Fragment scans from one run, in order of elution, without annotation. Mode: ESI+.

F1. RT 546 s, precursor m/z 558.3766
strong (>30%): 87.0424 124.0854 227.1989 255.2305 558.3723
medium (5-30%): 98.9864 117.0947 192.1879 503.3362 556.3792

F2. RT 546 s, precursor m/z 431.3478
strong (>30%): 98.9840
medium (5-30%): 165.0920 429.3747
weak (<5%): 116.9920 167.0646 193.0879 267.1672 429.2435 429.2869 429.3103

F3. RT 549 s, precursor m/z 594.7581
strong (>30%): 117.0909 310.3100
medium (5-30%): 87.0440 175.1305 186.1265 215.1445 233.1747 244.1662 291.2159 311.2979

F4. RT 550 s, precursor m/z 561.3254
strong (>30%): 282.2797 310.3081 559.3813
medium (5-30%): 124.0851 281.2921 299.3057 309.3273 311.3158 327.3370 561.3187

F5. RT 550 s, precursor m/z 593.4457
strong (>30%): 117.0919 175.1329 186.1263 233.1732 310.3152
medium (5-30%): 87.0458 108.0853 115.0752 157.1029 204.1539

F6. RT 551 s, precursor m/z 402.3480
strong (>30%): 402.3493
medium (5-30%): 85.1062 89.0637 121.1027 137.0600 150.0655 163.0769 172.1219 177.0903 400.7686

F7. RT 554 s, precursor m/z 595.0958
strong (>30%): 87.0457 117.0909 175.1324 186.1229 264.2660
medium (5-30%): 81.0303 233.1766 310.3106 576.5671 577.5768

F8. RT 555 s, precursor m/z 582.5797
strong (>30%): 89.0594 109.0978 146.1112 176.1315 233.1714 282.2820 283.2610 544.5330 564.5585 579.5110

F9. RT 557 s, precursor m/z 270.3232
strong (>30%): 81.0699 85.1025 195.2050 225.1237 249.1322

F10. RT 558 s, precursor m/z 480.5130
strong (>30%): 98.9832 480.5181
medium (5-30%): 80.9800 87.0427 101.1017 177.0112 181.1996 267.1891 292.7613 478.5287

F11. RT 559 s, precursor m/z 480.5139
strong (>30%): 480.5167
medium (5-30%): 87.0465 89.0595 98.9828 116.9929 124.9376 282.2931 435.3699 463.3998 465.3524

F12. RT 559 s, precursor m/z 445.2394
strong (>30%): 443.3339 445.2432
medium (5-30%): 135.1158 195.0994 367.2703 383.0574 399.2008 399.2390 443.2302 443.2920

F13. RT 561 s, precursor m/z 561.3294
strong (>30%): 282.2762 310.3105 559.3831 561.3233
medium (5-30%): 124.0872 175.1329 241.2013 262.2066 299.3060 327.3297

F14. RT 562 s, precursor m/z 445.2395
strong (>30%): 443.3243 445.2422
medium (5-30%): 133.0883 165.0869 181.0884 296.3021 309.8181 399.2414 403.2019 443.3890

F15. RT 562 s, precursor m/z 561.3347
strong (>30%): 282.2762 310.3127 559.3827 561.3288
medium (5-30%): 117.0899 124.0876 175.1465 233.1715 299.3044 327.3401

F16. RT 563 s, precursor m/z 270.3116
strong (>30%): 121.1000

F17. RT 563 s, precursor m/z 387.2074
strong (>30%): 97.0641 146.1056 151.1159 341.1925 342.2040 385.2798 385.3436
medium (5-30%): 87.0434 185.1340 299.1177

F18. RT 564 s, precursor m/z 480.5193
strong (>30%): 480.5128
medium (5-30%): 98.9840 100.9917 116.9947 175.1342 188.0825 256.2654 283.1785 432.7794 478.2664

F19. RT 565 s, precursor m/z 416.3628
strong (>30%): 151.0750 416.3609
medium (5-30%): 89.0553 119.0918 120.0874 149.0959 150.0673 163.0752 191.1038 413.7659

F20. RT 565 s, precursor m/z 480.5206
strong (>30%): 480.5167
medium (5-30%): 87.0451 98.9835 267.1743
weak (<5%): 89.0607 98.9634 189.0900 199.1741 256.2612 282.2800

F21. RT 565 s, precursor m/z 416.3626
strong (>30%): 151.0760 416.3629
medium (5-30%): 125.1351 135.0785 150.0654 152.0784 177.0859 191.1069 205.1256 207.1195

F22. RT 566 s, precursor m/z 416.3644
strong (>30%): 151.0744 416.3656
medium (5-30%): 119.0882 150.0667 152.0813 165.0860 177.0907 178.0946 191.1055 205.1254

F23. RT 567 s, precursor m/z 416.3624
strong (>30%): 151.0751 416.3637
medium (5-30%): 147.0647 150.0685 177.0883 190.8985 191.1058 219.1369 233.1424 289.2177

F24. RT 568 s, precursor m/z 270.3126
strong (>30%): 270.3148
medium (5-30%): 85.1055 113.1300 182.0652 185.1263 253.2484
weak (<5%): 218.1119

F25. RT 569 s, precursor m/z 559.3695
strong (>30%): 81.0762 126.0635 133.0883 135.1253 183.0542 281.2087 283.2616 515.3208 541.4781 545.2711

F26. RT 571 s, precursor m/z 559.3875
strong (>30%): 97.1009 124.0872 146.1088 166.1288 209.1459 254.2558 294.2943 515.3186 557.3589 557.5238

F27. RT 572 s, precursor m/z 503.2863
strong (>30%): 503.2856
medium (5-30%): 93.0763 259.0640 311.2971 368.6754 449.2338 457.2760 458.2749 459.2998 501.3476

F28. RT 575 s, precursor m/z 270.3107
strong (>30%): 85.0977 142.8956 252.2250 254.2584

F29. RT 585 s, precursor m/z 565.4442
strong (>30%): 282.2753 310.3112 562.3282 565.4485
medium (5-30%): 175.1345 227.1969 283.2804 284.2994 311.3113 563.3695

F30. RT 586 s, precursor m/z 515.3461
strong (>30%): 84.0441 98.9849 145.0853 435.3524 455.4635 471.3637 499.6580 512.5025 513.1969 513.5060

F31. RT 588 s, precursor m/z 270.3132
strong (>30%): 270.3141
weak (<5%): 225.8723

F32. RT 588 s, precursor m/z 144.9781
strong (>30%): 121.9655 144.9811
medium (5-30%): 121.9474 123.9649
weak (<5%): 131.9588

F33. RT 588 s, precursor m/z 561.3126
strong (>30%): 559.3787 561.3196
medium (5-30%): 281.2926 282.2842 310.3099 517.4083 559.5308
weak (<5%): 292.1230 309.3237 515.3170

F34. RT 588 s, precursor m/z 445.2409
strong (>30%): 445.2397
medium (5-30%): 89.0632 122.0639 203.1462 239.1049 245.2279 399.2398 400.2310 443.2875 443.3327

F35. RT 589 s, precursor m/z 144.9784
strong (>30%): 121.9656 144.9819
medium (5-30%): 131.9630
weak (<5%): 103.9555 135.0310

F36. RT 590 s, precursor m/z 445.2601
strong (>30%): 443.3325
medium (5-30%): 97.0616 186.0774 341.1775 353.2226 362.3354 399.2282 400.2348 411.9286 442.4341

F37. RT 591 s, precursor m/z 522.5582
strong (>30%): 522.5632
medium (5-30%): 137.0996 201.0513 201.2079 209.1993 247.2475 252.2691 270.2798 480.3396 520.5453

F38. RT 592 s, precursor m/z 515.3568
strong (>30%): 515.3540
medium (5-30%): 98.9823 187.1501 212.2318 277.2095 435.3544 454.3918 469.3050 496.3579 512.4106

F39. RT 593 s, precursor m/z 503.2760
strong (>30%): 264.2719 359.2219 365.3024 399.2411 411.2706 429.4110 457.2771 460.4752 501.3500 501.4028

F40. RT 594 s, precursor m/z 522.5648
strong (>30%): 522.5577
medium (5-30%): 217.1387 239.2238 264.2661 270.2843 479.3177 507.0983 519.3337 520.5342 520.5736

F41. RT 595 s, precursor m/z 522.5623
strong (>30%): 522.5584
medium (5-30%): 264.2716 270.2736 282.2742 283.2702 479.3251 519.5349 520.5792
weak (<5%): 90.0562 506.5275

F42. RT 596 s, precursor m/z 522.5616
strong (>30%): 522.5626
medium (5-30%): 270.2770 464.3696 519.5302
weak (<5%): 97.1021 102.0933 227.2000 353.2256 484.2253 520.3951

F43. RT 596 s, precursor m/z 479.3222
strong (>30%): 98.9827 479.3271
medium (5-30%): 267.1717 391.0237 435.3672 436.3796 456.4468 476.3925 476.4185
weak (<5%): 283.2547

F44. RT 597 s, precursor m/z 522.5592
strong (>30%): 522.5563
medium (5-30%): 121.1112 124.9383 133.0908 256.2504 264.2702 479.3405 480.3350 495.8363 520.4807

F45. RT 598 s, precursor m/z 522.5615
strong (>30%): 522.5582
medium (5-30%): 174.1360 284.2641 300.0740 387.9630 437.2461 479.2809 479.3213 519.3087 520.4146

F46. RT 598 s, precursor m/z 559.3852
strong (>30%): 559.3788
medium (5-30%): 124.0916 215.1447 243.0904 319.1978 408.9155 457.2737 458.2929 515.3160 557.3581

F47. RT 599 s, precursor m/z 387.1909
strong (>30%): 133.0890 385.2571
medium (5-30%): 126.0298 339.3389 341.2067

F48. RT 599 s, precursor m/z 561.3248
strong (>30%): 559.3771 561.3284
medium (5-30%): 118.1406 282.2775 299.3016 307.9611 322.3483 505.2744 515.3297 559.5179

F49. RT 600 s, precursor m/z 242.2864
strong (>30%): 242.2839
medium (5-30%): 85.1024 99.1166 125.1397
weak (<5%): 115.1304 183.9402 184.1168

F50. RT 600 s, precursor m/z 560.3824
strong (>30%): 457.2721 560.3793
medium (5-30%): 124.0865 204.1565 243.1126 515.3277 519.9433 535.8076 557.4568 558.3751

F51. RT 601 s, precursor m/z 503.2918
strong (>30%): 83.0867 311.2986 457.2841 458.2826 500.3721 501.3414
medium (5-30%): 290.9676 399.2467 458.2518 501.2517

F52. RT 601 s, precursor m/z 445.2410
strong (>30%): 445.2405
medium (5-30%): 147.1127 239.1653 443.3121
weak (<5%): 131.0822 283.1505 314.3201 347.2852 354.2288 400.2379

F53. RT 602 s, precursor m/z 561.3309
strong (>30%): 559.3806 561.3245
medium (5-30%): 143.1121 183.0609 188.7983 327.3401 331.2399 411.2736 457.2751 515.3233

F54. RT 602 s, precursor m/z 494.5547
strong (>30%): 89.0577 98.9819 100.9861 116.9935 232.1379 309.8226 421.8351 457.2832 478.8197 491.3328

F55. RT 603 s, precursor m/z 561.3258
strong (>30%): 559.3821 561.3278
medium (5-30%): 109.1048 512.2239 515.3149 516.8492 558.4631 559.5156
weak (<5%): 182.0088 541.3947

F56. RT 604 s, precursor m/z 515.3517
strong (>30%): 515.3540
medium (5-30%): 84.0454 154.9866 181.9465 189.0886 471.2760 513.3988 513.5014
weak (<5%): 260.2380

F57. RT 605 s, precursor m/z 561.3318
strong (>30%): 559.3794 561.3260
medium (5-30%): 282.2805 294.2840 297.2736 510.3480 515.3331 551.0851 559.3367 559.5212

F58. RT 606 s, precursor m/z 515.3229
strong (>30%): 98.9877 176.9549 283.2140 372.8212 407.8242 469.3287 473.0347 512.3766 512.8469 513.3489

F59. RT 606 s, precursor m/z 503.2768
strong (>30%): 503.2789
medium (5-30%): 152.1424 216.9195 253.1453 294.1798 335.1860 457.2826 458.2908 459.2912 501.3404

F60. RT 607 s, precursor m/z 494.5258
strong (>30%): 494.5301
medium (5-30%): 98.9832 146.1232 253.2320 424.3229
weak (<5%): 99.1158 265.0379 336.7934 368.3892 454.9974

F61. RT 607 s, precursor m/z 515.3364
strong (>30%): 119.0823 171.1371 215.1738 251.1472 283.2455 460.5372 469.3230 474.9560 479.3209 512.9409

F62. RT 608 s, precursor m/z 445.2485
strong (>30%): 443.3348
medium (5-30%): 206.1215 295.1909 299.1501 341.1904 371.2229 399.1925 399.2322

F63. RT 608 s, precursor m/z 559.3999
strong (>30%): 81.0647 145.0850 200.1183 253.1359 299.1411 515.3215 556.5303 557.3832 557.4174 557.5026

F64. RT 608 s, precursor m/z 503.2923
strong (>30%): 243.2062 317.8132 409.0959 411.2623 415.2238 457.2987 500.4705 501.2992 501.3399 501.4627

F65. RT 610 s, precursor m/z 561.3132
strong (>30%): 559.3851
medium (5-30%): 123.1192 124.0907 282.2730 309.3319 310.3138 516.3130 558.5300 559.2657 559.5206

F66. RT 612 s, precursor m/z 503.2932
strong (>30%): 134.0696 424.9229 501.3379 501.5098
medium (5-30%): 443.4091 454.2903 459.9818

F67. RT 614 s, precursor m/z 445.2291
strong (>30%): 399.2402 443.2927 443.3344
medium (5-30%): 181.0849 183.0649 341.1919 357.1913 400.2378 416.2221

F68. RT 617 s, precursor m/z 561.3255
strong (>30%): 559.3803 561.3262
medium (5-30%): 171.0610 458.2827 515.3171 558.3871 559.5193
weak (<5%): 172.1164 399.2399 516.3319

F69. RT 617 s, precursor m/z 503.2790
strong (>30%): 503.2804
medium (5-30%): 333.9298 343.1720 457.2925 501.3336 501.4597
weak (<5%): 126.8827 443.2012 457.2378 458.2671

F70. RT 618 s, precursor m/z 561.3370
strong (>30%): 559.3806
medium (5-30%): 448.9370 469.9369 473.1795 487.9977 503.3080 515.3090 516.8647 559.5097 559.6331

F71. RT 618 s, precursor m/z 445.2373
strong (>30%): 445.2423
medium (5-30%): 117.0643 149.1360 300.1423 399.2385 400.2482 443.2881 443.3317
weak (<5%): 133.0866 206.1021

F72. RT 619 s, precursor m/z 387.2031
strong (>30%): 95.0863 245.1374 341.1602 385.2392 385.2696 385.3086
medium (5-30%): 326.9781

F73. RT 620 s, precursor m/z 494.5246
strong (>30%): 494.5257
medium (5-30%): 98.9820 112.0841 191.8747 201.1612 242.2507 297.1623 309.2598 437.1973 492.4602

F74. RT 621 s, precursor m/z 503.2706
strong (>30%): 357.2045 457.2757 501.3392
medium (5-30%): 387.1734 415.2130 458.2799 486.9725 498.4292 500.4416

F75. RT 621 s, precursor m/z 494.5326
strong (>30%): 494.5337
medium (5-30%): 98.9841 242.2328 256.2661 270.3128 337.8210 340.8215 431.1172 453.3284 455.3704

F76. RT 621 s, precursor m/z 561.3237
strong (>30%): 559.3842 561.3253
medium (5-30%): 310.3108 559.5026
weak (<5%): 99.0805 244.0825 334.1126 458.2719 469.3297 514.3824

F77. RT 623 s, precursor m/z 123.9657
strong (>30%): 82.0650

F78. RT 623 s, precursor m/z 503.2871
strong (>30%): 503.2826
medium (5-30%): 120.0851 293.2064 399.2379 433.3527 457.2735 459.2714 500.5106 501.3789 501.5026

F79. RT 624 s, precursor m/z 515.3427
strong (>30%): 98.9873 115.9662 190.9049 266.1653 349.1765 354.2285 457.3680 469.3087 512.3472 512.4896

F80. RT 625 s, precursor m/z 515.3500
strong (>30%): 515.3489
medium (5-30%): 98.9862 203.0295 276.1115 348.9435 411.2843 412.2690 446.5089 469.3285 470.3161

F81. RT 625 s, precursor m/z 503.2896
strong (>30%): 503.2821
medium (5-30%): 353.2319 353.3643 399.2244 457.2769 459.3388 501.3366 501.3850
weak (<5%): 291.2354 444.2171

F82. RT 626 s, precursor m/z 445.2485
strong (>30%): 400.2338 443.3411
medium (5-30%): 98.9841 362.1796 399.2258 418.3414 429.4318 443.0001 443.2558 443.2881

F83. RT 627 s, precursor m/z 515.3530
strong (>30%): 515.3555
medium (5-30%): 84.0433 470.2745 475.3021 513.4703 513.5205
weak (<5%): 327.0454 423.3669 512.3997 512.5032

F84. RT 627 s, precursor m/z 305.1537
strong (>30%): 305.1550
medium (5-30%): 193.0036 203.0638 213.8899 226.9653 303.3090
weak (<5%): 221.1175

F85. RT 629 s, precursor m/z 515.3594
strong (>30%): 515.3539
medium (5-30%): 121.0707 123.1118 145.1048 189.1586 253.0431 279.2270 413.2947
weak (<5%): 285.1610 411.2557

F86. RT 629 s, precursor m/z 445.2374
strong (>30%): 445.2413
medium (5-30%): 118.0630 133.9678 148.0349 148.1732 187.0335 283.2618 341.2000 399.2358 443.3368

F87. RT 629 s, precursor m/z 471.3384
strong (>30%): 88.0474 91.0398 115.9614 173.0909 229.1516 256.2051 299.2492 350.1109 468.3451 468.4221

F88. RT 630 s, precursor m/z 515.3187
strong (>30%): 515.3154
medium (5-30%): 84.0408 101.0622 157.0855 277.0752 381.2261 403.2064 427.2691 494.9533 512.3878

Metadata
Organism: Homo sapiens
Mass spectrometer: maXis impact HD
Method: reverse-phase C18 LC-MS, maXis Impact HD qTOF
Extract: 90% ethanol-water
Material: stool (fecal swab)
Data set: American Gut Phase 1 - Metabolomics
Keywords: human, stool, fecal, metabolome
